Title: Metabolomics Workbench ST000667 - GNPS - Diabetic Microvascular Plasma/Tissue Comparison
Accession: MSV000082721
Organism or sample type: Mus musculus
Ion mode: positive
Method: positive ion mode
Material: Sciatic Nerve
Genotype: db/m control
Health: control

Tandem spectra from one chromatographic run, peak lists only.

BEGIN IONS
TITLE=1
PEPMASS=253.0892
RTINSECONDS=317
59.0627 382
116.9678 642
134.9775 56
195.0356 999
253.0873 116
END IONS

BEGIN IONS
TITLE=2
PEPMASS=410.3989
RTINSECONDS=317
62.0632 73
115.0768 28
149.0223 183
279.1473 38
322.3117 199
392.3918 42
393.2191 41
393.2372 32
393.3780 127
410.4020 999
END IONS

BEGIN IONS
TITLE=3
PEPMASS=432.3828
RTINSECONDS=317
133.0839 38
195.0361 252
196.0346 97
196.0530 61
237.0736 84
237.0899 34
238.0858 250
415.2094 89
415.2526 200
432.3819 999
END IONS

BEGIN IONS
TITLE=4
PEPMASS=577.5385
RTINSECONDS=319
517.2246 55
519.4903 999
573.2842 43
END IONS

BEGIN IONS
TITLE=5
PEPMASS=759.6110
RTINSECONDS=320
184.0734 282
371.0522 71
519.4913 111
532.4881 101
565.3596 65
574.4963 48
618.5060 42
701.5587 999
742.5457 41
759.6168 108
END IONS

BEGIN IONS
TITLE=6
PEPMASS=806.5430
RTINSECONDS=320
184.0702 139
541.4855 84
546.5181 81
661.4623 94
665.5038 146
708.5746 269
724.5430 140
726.5164 128
788.5192 88
806.5483 999
END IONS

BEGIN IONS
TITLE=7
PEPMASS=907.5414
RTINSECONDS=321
195.0356 62
371.0518 75
389.0620 93
519.4881 999
713.5188 365
END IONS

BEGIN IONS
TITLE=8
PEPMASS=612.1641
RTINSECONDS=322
207.0317 124
223.0644 358
225.0438 74
281.0510 999
297.0829 663
299.0604 289
355.0698 962
373.0796 72
595.1348 295
612.1637 663
END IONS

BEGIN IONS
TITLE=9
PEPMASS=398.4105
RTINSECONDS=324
59.0628 999
340.3568 283
398.4103 316
END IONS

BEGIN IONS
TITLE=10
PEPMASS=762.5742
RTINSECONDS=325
184.0732 186
575.5030 97
576.5101 74
577.5090 457
621.5416 43
704.5225 999
END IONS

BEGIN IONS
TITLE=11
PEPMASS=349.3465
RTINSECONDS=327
55.0555 41
55.0654 31
69.0728 11
81.0745 50
149.0231 17
307.9801 274
325.9919 50
349.3484 999
END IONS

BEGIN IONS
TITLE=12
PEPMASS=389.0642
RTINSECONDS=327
116.9678 296
195.0361 999
371.0544 206
389.0672 74
END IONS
